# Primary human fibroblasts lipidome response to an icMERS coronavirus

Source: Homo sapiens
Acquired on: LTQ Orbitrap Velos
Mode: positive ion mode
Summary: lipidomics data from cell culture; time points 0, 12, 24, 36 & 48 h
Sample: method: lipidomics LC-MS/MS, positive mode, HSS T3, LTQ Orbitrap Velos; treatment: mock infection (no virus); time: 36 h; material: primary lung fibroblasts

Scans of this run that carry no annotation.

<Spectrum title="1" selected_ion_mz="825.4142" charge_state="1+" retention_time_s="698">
<mz_values>198.016 277.268 302.021 357.205 369.025 394.118 395.252 434.322 492.222 498.342 533.376 536.503 587.607 593.139 609.613 622.363 624.279 625.498 653.833 656.248 665.356 684.321 690.781 693.309 695.844 725.097 727.615 738.139 765.465 766.284 767.174 781.335 782.533 789.761 807.549 808.401</mz_values>
<intensity_values>39 26 9 13 10 13 33 19 18 12 10 19 13 26 17 53 64 39 14 37 23 8 26 11 14 13 35 9 100 37 36 60 21 22 59 90</intensity_values>
</Spectrum>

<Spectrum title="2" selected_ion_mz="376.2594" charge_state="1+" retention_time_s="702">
<mz_values>105.139 109.121 157.197 179.194 191.113 195.203 205.136 209.178 212.928 215.165 251.014 256.044 271.318 279.312 292.294 293.282 294.337 302.239 304.295 306.248 312.681 313.384 314.361 316.285 318.168 329.383 330.213 331.288 334.251 341.259 344.266 358.253 359.408</mz_values>
<intensity_values>7 4 4 5 5 4 6 21 4 6 5 7 4 6 20 69 19 39 5 17 4 6 6 14 6 5 18 59 10 4 9 100 25</intensity_values>
</Spectrum>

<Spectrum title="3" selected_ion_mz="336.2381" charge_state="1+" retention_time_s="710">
<mz_values>73.016 140.061 162.145 163.098 185.107 195.146 203.194 210.124 220.223 235.113 237.161 262.026 276.340 277.309 280.087 291.131 293.081 293.884 300.275 303.873 318.211 319.229 321.364</mz_values>
<intensity_values>4 3 5 5 7 5 4 4 5 5 5 6 4 4 5 100 8 6 3 6 60 16 3</intensity_values>
</Spectrum>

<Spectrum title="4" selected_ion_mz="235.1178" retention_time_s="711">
<mz_values>55.040 97.081 111.144 113.081 118.093 119.105 123.123 135.123 137.127 139.072 147.135 149.090 151.123 161.195 165.075 175.192 179.114 193.183 199.180 207.165 217.175</mz_values>
<intensity_values>5 100 6 3 7 5 8 13 10 3 3 10 21 6 96 7 70 21 4 15 75</intensity_values>
</Spectrum>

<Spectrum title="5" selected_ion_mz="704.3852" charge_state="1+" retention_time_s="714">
<mz_values>187.000 241.060 255.127 287.126 301.130 315.164 373.203 387.220 427.245 441.251 487.273 501.368 515.280 569.415 573.413 615.415 627.373 633.283 686.729 687.445</mz_values>
<intensity_values>6 27 11 16 47 5 4 14 25 55 100 15 11 10 18 14 53 16 3 19</intensity_values>
</Spectrum>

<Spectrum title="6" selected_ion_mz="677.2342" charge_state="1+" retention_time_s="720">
<mz_values>269.336 321.272 356.383 357.051 371.230 379.253 428.034 478.880 514.677 529.070 538.660 543.330 544.439 547.646 563.587 565.498 572.598 574.558 575.772 579.516 588.514 595.217 599.032 604.982 615.749 619.513 621.567 629.577 633.245 634.185 654.196 654.995 658.868 659.502 660.264 668.636</mz_values>
<intensity_values>31 13 23 17 49 15 17 12 57 13 24 19 46 24 12 27 29 25 37 18 38 20 26 26 41 43 25 18 13 30 23 12 27 55 58 100</intensity_values>
</Spectrum>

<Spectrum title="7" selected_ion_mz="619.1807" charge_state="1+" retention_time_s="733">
<mz_values>148.935 193.006 194.003 199.060 217.121 235.057 261.169 306.977 314.727 341.161 385.202 386.240 453.297 508.373 516.388 533.233 534.208 535.077 556.480 571.776 575.178 583.385 588.480 600.790 601.401 602.519</mz_values>
<intensity_values>57 95 4 6 5 13 8 5 3 21 61 5 20 7 3 100 21 4 4 3 4 5 5 7 38 54</intensity_values>
</Spectrum>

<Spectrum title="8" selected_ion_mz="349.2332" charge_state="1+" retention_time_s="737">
<mz_values>109.102 123.094 124.135 136.021 151.037 164.054 165.040 191.129 199.199 200.103 219.103 223.275 235.250 245.264 247.113 256.264 257.187 259.269 261.295 263.298 267.153 273.272 276.332 281.100 285.341 289.235 293.206 303.348 305.270 306.101 307.215 312.292 331.318 332.271</mz_values>
<intensity_values>3 8 4 21 11 3 16 8 21 6 10 3 7 6 15 5 5 4 8 10 4 11 7 7 8 7 16 19 7 9 11 7 100 21</intensity_values>
</Spectrum>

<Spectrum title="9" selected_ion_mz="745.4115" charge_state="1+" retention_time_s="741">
<mz_values>184.116 261.227 371.258 373.246 394.195 411.280 471.239 507.469 585.540 588.329 604.920 611.392 629.965 630.569 632.634 647.717 657.297 658.386 661.310 682.388 683.503 685.405 686.179 687.326 700.173 701.565 703.134 707.391 709.217 712.498 714.766 719.232 727.414 728.421 729.123 736.051</mz_values>
<intensity_values>6 14 6 18 8 15 12 11 7 11 7 23 15 11 22 12 6 16 14 6 7 100 7 37 7 10 8 8 10 13 12 22 8 30 8 12</intensity_values>
</Spectrum>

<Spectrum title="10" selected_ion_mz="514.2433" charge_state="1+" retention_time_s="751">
<mz_values>204.142 221.076 247.063 265.221 279.188 313.247 357.248 373.286 388.689 395.351 409.019 417.415 420.208 429.411 430.281 451.349 452.416 454.335 455.336 456.353 457.262 461.810 468.443 469.295 470.296 492.583 494.040 495.295 496.564 497.350 497.958 499.302 505.386 506.059 508.131 509.098</mz_values>
<intensity_values>4 4 7 5 4 8 11 6 8 4 5 12 5 19 16 8 5 4 10 15 19 9 20 100 8 4 6 7 58 55 7 4 7 8 7 4</intensity_values>
</Spectrum>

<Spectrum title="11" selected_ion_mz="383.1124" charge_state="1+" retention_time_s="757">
<mz_values>148.933 217.046 263.118 297.013 323.071 365.341 366.282</mz_values>
<intensity_values>96 100 4 54 6 13 6</intensity_values>
</Spectrum>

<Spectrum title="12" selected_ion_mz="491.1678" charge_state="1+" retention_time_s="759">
<mz_values>225.153 246.130 257.285 273.857 293.071 322.373 328.319 337.077 347.269 357.273 359.226 361.408 365.299 371.459 386.450 392.433 401.249 403.309 406.281 417.453 427.324 429.400 431.245 433.250 435.346 439.126 439.785 444.521 446.374 449.700 452.751 455.525 459.323 473.423 474.434 483.047</mz_values>
<intensity_values>9 19 13 11 9 7 9 7 9 13 8 10 8 10 59 13 10 14 13 16 11 8 23 9 30 74 13 7 14 11 46 13 59 100 64 39</intensity_values>
</Spectrum>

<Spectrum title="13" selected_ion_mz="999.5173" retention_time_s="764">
<mz_values>455.402 532.618 541.597 560.194 628.201 643.355 665.201 666.236 669.374 719.185 790.712 798.563 838.254 855.266 868.591 877.401 887.641 897.599 898.667 901.636 914.435 918.305 922.205 939.797 941.658 943.373 955.564 959.426 963.925 974.582</mz_values>
<intensity_values>7 5 17 5 9 13 4 5 3 13 6 11 8 6 3 7 3 9 12 9 10 15 12 14 100 14 8 11 14 6</intensity_values>
</Spectrum>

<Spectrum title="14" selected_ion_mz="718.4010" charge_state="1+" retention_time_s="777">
<mz_values>201.079 241.160 255.141 301.132 315.154 387.251 401.305 441.323 455.322 501.352 515.434 529.459 583.454 587.392 629.456 641.422 647.276 675.362 700.753 701.497</mz_values>
<intensity_values>9 10 25 46 23 22 10 37 29 100 8 6 4 20 16 51 16 3 7 14</intensity_values>
</Spectrum>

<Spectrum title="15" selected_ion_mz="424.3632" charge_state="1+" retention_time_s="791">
<mz_values>128.954 133.086 139.076 151.097 156.854 177.112 195.126 197.041 239.150 273.718 273.738 297.864 348.933 407.339</mz_values>
<intensity_values>13 100 5 11 5 28 6 5 34 5 5 6 8 10</intensity_values>
</Spectrum>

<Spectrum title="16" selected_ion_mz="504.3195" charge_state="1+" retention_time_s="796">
<mz_values>205.150 222.193 230.289 239.093 281.083 318.353 321.182 363.246 365.414 367.136 370.346 373.453 374.376 383.385 384.326 390.178 401.376 402.415 409.459 414.841 416.461 418.768 419.376 430.448 438.422 445.354 446.291 448.363 459.416 461.084 472.209 485.209 486.362 487.425 495.551 496.461</mz_values>
<intensity_values>9 13 10 6 19 10 6 8 11 9 8 11 52 15 10 10 16 100 9 17 14 9 8 14 9 12 13 30 60 16 15 7 49 59 20 57</intensity_values>
</Spectrum>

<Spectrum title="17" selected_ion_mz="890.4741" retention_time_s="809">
<mz_values>241.191 255.178 287.152 301.141 373.286 387.296 427.273 441.354 473.366 487.322 501.355 515.364 559.374 573.483 613.561 615.520 627.515 673.441 687.479 701.466 741.574 755.555 759.583 801.544 813.591 819.529 873.525</mz_values>
<intensity_values>14 3 20 19 9 14 23 18 21 68 10 5 4 28 16 5 55 100 22 21 3 10 18 22 38 5 7</intensity_values>
</Spectrum>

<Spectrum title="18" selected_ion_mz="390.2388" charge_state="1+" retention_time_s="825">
<mz_values>223.109 306.220 307.176 362.292</mz_values>
<intensity_values>3 100 16 5</intensity_values>
</Spectrum>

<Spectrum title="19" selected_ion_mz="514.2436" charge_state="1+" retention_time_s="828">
<mz_values>149.100 187.105 207.177 227.153 272.251 279.307 305.361 313.287 323.366 354.278 372.158 376.414 382.353 394.398 397.337 412.734 414.362 417.452 425.252 429.235 432.160 432.860 437.452 438.357 440.376 451.420 454.454 455.399 456.354 457.276 468.985 470.181 479.256 496.014 497.465 506.211</mz_values>
<intensity_values>12 9 10 20 8 18 27 10 12 10 15 9 24 49 15 23 13 23 17 66 10 10 12 9 22 49 84 100 91 22 30 19 34 43 59 57</intensity_values>
</Spectrum>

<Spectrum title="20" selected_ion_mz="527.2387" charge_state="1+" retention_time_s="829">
<mz_values>274.187 278.718 299.298 322.251 325.235 337.166 341.321 352.105 354.145 358.359 367.367 371.185 377.654 385.105 385.820 386.428 389.985 393.415 399.288 402.102 411.260 427.240 439.479 441.123 442.422 445.407 466.291 467.328 468.089 469.334 489.784 493.571 501.027 509.357 510.510 518.515</mz_values>
<intensity_values>8 7 13 9 6 5 7 5 5 5 5 7 9 6 8 7 7 8 7 6 15 13 11 6 8 8 8 24 13 10 6 7 9 100 24 6</intensity_values>
</Spectrum>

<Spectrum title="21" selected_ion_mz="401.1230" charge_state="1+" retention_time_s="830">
<mz_values>122.869 129.047 129.954 199.088 200.129 201.198 224.988 227.176 235.193 237.132 246.097 257.215 265.149 279.163 299.342 300.172 301.303 311.292 327.288 329.267 337.414 341.359 345.304 355.326 357.165 364.903 383.264 393.464</mz_values>
<intensity_values>3 7 3 12 9 56 6 6 3 9 4 6 7 8 47 95 74 5 5 41 6 13 8 13 8 4 100 10</intensity_values>
</Spectrum>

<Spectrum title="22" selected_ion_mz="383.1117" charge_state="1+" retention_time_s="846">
<mz_values>148.962 217.007 235.051 269.069 297.059 323.141 338.308 365.336</mz_values>
<intensity_values>30 8 25 7 100 4 6 17</intensity_values>
</Spectrum>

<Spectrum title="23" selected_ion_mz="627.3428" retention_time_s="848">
<mz_values>122.159 232.879 239.191 293.857 305.951 320.373 337.170 363.009 374.025 385.183 401.132 471.021 483.816 567.151 591.275</mz_values>
<intensity_values>17 20 21 20 19 18 20 27 22 26 18 23 21 57 100</intensity_values>
</Spectrum>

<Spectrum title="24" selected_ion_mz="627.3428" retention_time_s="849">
<mz_values>341.402 509.869 567.332 568.459 569.369 583.244 591.410 592.382 596.669 605.695 609.424 610.192 611.577</mz_values>
<intensity_values>6 7 11 6 5 4 100 37 6 3 6 8 23</intensity_values>
</Spectrum>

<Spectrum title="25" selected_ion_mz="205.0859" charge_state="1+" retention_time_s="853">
<mz_values>135.119 136.962 145.191 147.024 149.138 159.139 163.996 164.802 174.044 177.140 187.159 187.978</mz_values>
<intensity_values>37 4 19 13 100 8 33 3 3 24 11 4</intensity_values>
</Spectrum>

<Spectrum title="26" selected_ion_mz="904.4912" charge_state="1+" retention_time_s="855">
<mz_values>241.090 255.121 287.075 301.225 315.257 387.338 427.348 441.443 455.385 487.381 501.357 515.370 573.416 587.422 627.436 629.571 641.550 686.250 687.474 701.526 715.527 755.501 769.610 773.572 815.495 827.544 833.655</mz_values>
<intensity_values>23 20 5 29 13 15 12 44 6 40 59 12 13 6 49 4 51 3 100 21 8 10 8 11 22 63 4</intensity_values>
</Spectrum>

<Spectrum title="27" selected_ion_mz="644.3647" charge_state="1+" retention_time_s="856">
<mz_values>187.026 241.147 373.193 427.298 501.307 519.238 555.439 573.295 626.513 627.499</mz_values>
<intensity_values>14 55 30 100 29 8 28 42 6 28</intensity_values>
</Spectrum>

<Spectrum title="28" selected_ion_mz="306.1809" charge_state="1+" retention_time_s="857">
<mz_values>108.999 165.075 166.127 175.024 183.213 184.177 194.232 204.217 209.077 217.216 222.211 223.186 224.236 246.259 248.204 261.229 264.323 278.250 279.073 288.293 289.249 303.293</mz_values>
<intensity_values>3 5 6 3 25 27 3 5 4 8 49 100 6 4 3 17 8 8 3 67 15 3</intensity_values>
</Spectrum>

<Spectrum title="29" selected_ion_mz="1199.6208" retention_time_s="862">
<mz_values>287.257 511.293 541.866 601.527 604.466 607.423 639.548 651.497 686.497 693.816 702.618 741.510 791.761 801.530 850.716 888.599 908.765 923.617 1017.739 1037.356 1051.626 1069.036 1083.514 1097.770 1111.573 1112.727 1114.193 1125.852 1137.969 1138.592 1139.515 1141.692 1155.581 1165.006 1169.865 1181.973</mz_values>
<intensity_values>8 18 9 10 7 15 5 13 7 13 3 6 7 3 11 18 8 18 8 13 31 16 3 6 4 17 10 19 33 7 11 100 5 23 16 9</intensity_values>
</Spectrum>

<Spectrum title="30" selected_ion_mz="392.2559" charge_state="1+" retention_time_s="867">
<mz_values>306.181 307.184 308.187 374.243</mz_values>
<intensity_values>15 47 100 15</intensity_values>
</Spectrum>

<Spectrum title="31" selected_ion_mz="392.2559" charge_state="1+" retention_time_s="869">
<mz_values>290.157 306.194 307.175 308.184 374.261</mz_values>
<intensity_values>5 7 25 31 100</intensity_values>
</Spectrum>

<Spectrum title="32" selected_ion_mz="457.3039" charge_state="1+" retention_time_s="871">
<mz_values>123.102 372.309 373.332 399.304 425.489 439.444 440.226 448.778</mz_values>
<intensity_values>6 21 5 100 5 9 5 4</intensity_values>
</Spectrum>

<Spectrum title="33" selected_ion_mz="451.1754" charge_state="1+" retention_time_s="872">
<mz_values>148.145 149.021 158.160 199.075</mz_values>
<intensity_values>6 9 5 100</intensity_values>
</Spectrum>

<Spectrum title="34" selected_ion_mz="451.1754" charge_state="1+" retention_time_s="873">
<mz_values>169.088 199.079 235.073 251.237 254.826 267.162 273.182 317.197 319.210 335.266 347.357 351.320 363.355 367.269 375.230 383.317 385.191 387.379 391.268 392.411 393.365 395.238 405.341 406.349 407.292 409.375 410.446 415.430 419.416 433.311 434.250</mz_values>
<intensity_values>6 72 8 3 4 6 4 5 3 6 5 7 7 5 5 5 3 9 27 30 57 8 10 8 6 9 6 3 4 100 15</intensity_values>
</Spectrum>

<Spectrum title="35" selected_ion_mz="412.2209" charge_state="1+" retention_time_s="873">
<mz_values>257.089 271.093 298.080 313.152 355.150 356.158 412.220</mz_values>
<intensity_values>7 4 4 18 100 56 19</intensity_values>
</Spectrum>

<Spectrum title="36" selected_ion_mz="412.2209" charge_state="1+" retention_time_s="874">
<mz_values>313.263 355.220 356.201 357.249 369.353 394.397</mz_values>
<intensity_values>11 30 100 5 13 3</intensity_values>
</Spectrum>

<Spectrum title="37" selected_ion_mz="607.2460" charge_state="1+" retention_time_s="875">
<mz_values>198.119 244.125 250.169 266.300 287.319 325.351 337.285 355.263 356.288 379.174 380.096 385.308 392.322 425.390 443.413 448.211 468.464 495.257 513.408 522.138 523.505 525.283 545.726 547.444 551.457 554.469 562.430 563.697 565.420 571.482 572.490 573.880 575.587 589.357 590.510 593.521</mz_values>
<intensity_values>10 8 8 10 10 11 10 9 11 26 10 7 18 8 12 17 9 33 9 15 11 7 10 27 100 10 18 9 10 12 19 11 9 40 10 10</intensity_values>
</Spectrum>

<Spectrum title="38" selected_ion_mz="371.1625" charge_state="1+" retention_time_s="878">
<mz_values>129.144 147.174 233.224 241.230 259.214 268.298 269.201 287.145 311.250 315.267 325.310 327.309 335.371 339.265 353.381 355.224</mz_values>
<intensity_values>4 4 3 8 20 100 3 4 5 4 9 3 6 7 34 12</intensity_values>
</Spectrum>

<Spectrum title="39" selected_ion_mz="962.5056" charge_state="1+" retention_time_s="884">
<mz_values>209.135 493.258 615.218 777.456 873.519 875.754 877.428 887.865 895.308 903.253 904.717 926.313 927.823 936.385 944.414 945.557</mz_values>
<intensity_values>6 95 4 100 4 6 4 3 3 3 5 5 5 3 5 30</intensity_values>
</Spectrum>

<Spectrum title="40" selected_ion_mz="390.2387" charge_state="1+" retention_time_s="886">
<mz_values>223.097 306.215 307.154 362.293</mz_values>
<intensity_values>4 100 17 5</intensity_values>
</Spectrum>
